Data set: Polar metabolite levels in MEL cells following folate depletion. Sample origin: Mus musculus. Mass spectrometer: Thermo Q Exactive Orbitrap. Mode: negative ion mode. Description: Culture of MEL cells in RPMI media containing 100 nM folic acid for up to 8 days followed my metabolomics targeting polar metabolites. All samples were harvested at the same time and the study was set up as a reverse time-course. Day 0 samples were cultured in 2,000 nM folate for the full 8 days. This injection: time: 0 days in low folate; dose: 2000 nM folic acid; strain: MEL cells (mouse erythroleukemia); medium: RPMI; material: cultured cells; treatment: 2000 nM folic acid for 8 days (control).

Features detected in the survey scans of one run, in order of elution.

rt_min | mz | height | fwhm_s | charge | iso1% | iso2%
19.95 | 850.518 | 4.8e4 | 13 | - | - | -
19.95 | 654.598 | 4.5e4 | 12 | - | - | -
19.95 | 912.451 | 4.0e4 | 16 | - | - | -
19.95 | 258.885 | 3.7e4 | 13 | - | - | -
19.95 | 788.516 | 3.4e4 | 13 | - | - | -
19.95 | 508.719 | 3.1e4 | 13 | - | - | -
19.95 | 796.587 | 3.1e4 | 16 | - | - | -
19.95 | 452.765 | 3.0e4 | 16 | - | - | -
19.95 | 690.595 | 2.9e4 | 13 | - | - | -
19.95 | 236.739 | 2.6e4 | 15 | - | - | -
19.98 | 254.872 | 4.3e5 | 20 | - | - | -
19.98 | 238.866 | 2.6e5 | 25 | - | - | -
19.98 | 236.849 | 1.4e5 | 23 | - | - | -
19.98 | 650.601 | 1.3e5 | 20 | - | - | -
19.98 | 256.871 | 1.0e5 | 22 | - | - | -
19.98 | 293.832 | 9.4e4 | 23 | - | - | -
19.98 | 188.903 | 7.0e4 | 26 | - | - | -
19.98 | 676.646 | 5.9e4 | 15 | - | - | -
19.98 | 176.939 | 5.6e4 | 40 | - | - | -
19.98 | 295.830 | 4.9e4 | 17 | - | - | -
19.98 | 132.937 | 4.2e4 | 31 | - | - | -
19.98 | 692.594 | 4.2e4 | 12 | - | - | -
19.98 | 74.974 | 4.1e4 | 23 | - | - | -
19.98 | 390.806 | 3.9e4 | 10 | - | - | -
19.98 | 236.742 | 3.6e4 | 10 | - | - | -
19.98 | 496.753 | 3.1e4 | 15 | - | - | -
19.98 | 236.765 | 2.9e4 | 15 | - | - | -
19.98 | 518.737 | 2.4e4 | 10 | - | - | -
20.00 | 301.829 | 1.3e5 | 23 | - | - | -
20.00 | 194.950 | 1.2e5 | 43 | - | - | -
20.00 | 202.919 | 1.0e5 | 41 | - | - | -
20.00 | 498.775 | 8.2e4 | 17 | - | - | -
20.00 | 750.561 | 8.2e4 | 15 | - | - | -
20.00 | 116.993 | 7.6e4 | 18 | - | - | -
20.00 | 276.896 | 7.1e4 | 32 | - | - | -
20.00 | 570.652 | 5.5e4 | 19 | - | - | -
20.00 | 236.846 | 5.1e4 | 28 | - | - | -
20.00 | 716.602 | 4.8e4 | 19 | - | - | -
20.00 | 240.884 | 4.3e4 | 20 | - | - | -
20.00 | 234.904 | 4.2e4 | 25 | - | - | -
20.00 | 119.961 | 3.8e4 | 25 | - | - | -
20.00 | 303.827 | 3.7e4 | 22 | - | - | -
20.00 | 159.966 | 2.9e4 | 29 | - | - | -
20.00 | 360.826 | 2.8e4 | 45 | - | - | -
20.03 | 254.864 | 1.6e5 | 35 | - | - | -
20.03 | 236.872 | 1.2e5 | 25 | - | - | -
20.03 | 200.910 | 9.1e4 | 26 | - | - | -
20.03 | 392.786 | 5.7e4 | 22 | - | - | -
20.03 | 240.864 | 5.3e4 | 28 | - | - | -
20.03 | 236.960 | 3.3e4 | 26 | - | - | -
20.03 | 324.858 | 2.3e4 | 27 | - | - | -
20.05 | 100.965 | 5.7e4 | 31 | - | - | -
20.05 | 236.766 | 2.5e4 | 6 | - | - | -
20.08 | 158.938 | 5.7e4 | 29 | - | - | -
20.10 | 156.940 | 1.9e5 | 46 | - | - | -
20.10 | 134.048 | 5.1e4 | 9 | - | - | -
20.13 | 172.918 | 2.6e5 | 47 | - | - | -
20.13 | 140.940 | 2.6e5 | 12 | - | - | -
20.13 | 266.893 | 2.5e4 | 22 | - | - | -
20.15 | 117.955 | 9.3e4 | 47 | - | - | -
20.15 | 147.067 | 2.8e4 | 18 | - | - | -
20.20 | 116.956 | 1.1e5 | 16 | - | - | -
20.22 | 190.036 | 4.7e4 | 58 | - | - | -
20.22 | 192.916 | 3.0e4 | 24 | - | - | -
20.25 | 134.048 | 5.2e4 | 35 | - | - | -
20.27 | 116.956 | 8.1e4 | 11 | - | - | -
20.27 | 210.927 | 7.7e4 | 49 | - | - | -
20.27 | 161.945 | 4.5e4 | 49 | - | - | -
20.27 | 221.155 | 3.0e4 | 39 | - | - | -
20.30 | 120.973 | 4.2e5 | 83 | - | - | -
20.30 | 90.972 | 2.2e5 | 28 | - | - | -
20.40 | 128.036 | 2.5e5 | 9 | - | - | -
20.43 | 136.041 | 1.1e5 | 68 | - | - | -
20.43 | 586.705 | 3.1e4 | 17 | - | - | -
20.45 | 96.970 | 1.8e5 | 72 | - | - | -
20.45 | 162.941 | 3.2e4 | 39 | - | - | -
20.45 | 466.763 | 2.2e4 | 32 | - | - | -
20.48 | 120.973 | 3.9e5 | 23 | - | - | -
20.48 | 116.929 | 1.9e5 | 15 | - | - | -
20.48 | 382.820 | 8.2e4 | 26 | - | - | -
20.48 | 448.791 | 5.4e4 | 20 | - | - | -
20.55 | 101.025 | 2.0e5 | 11 | - | - | -
20.55 | 326.853 | 1.1e5 | 32 | - | - | -
20.60 | 90.972 | 2.7e5 | 26 | - | - | -
20.63 | 96.970 | 1.6e5 | 17 | - | - | -
20.65 | 89.025 | 4.7e5 | 15 | - | - | -
20.65 | 128.036 | 2.9e5 | 24 | - | - | -
20.65 | 101.025 | 2.2e5 | 9 | - | - | -
20.68 | 75.009 | 9.2e4 | 88 | - | - | -
20.70 | 116.929 | 2.9e5 | 14 | - | - | -
20.70 | 154.948 | 2.4e4 | 45 | - | - | -
20.80 | 101.025 | 2.1e5 | 12 | - | - | -
20.85 | 116.929 | 3.2e5 | 12 | - | - | -
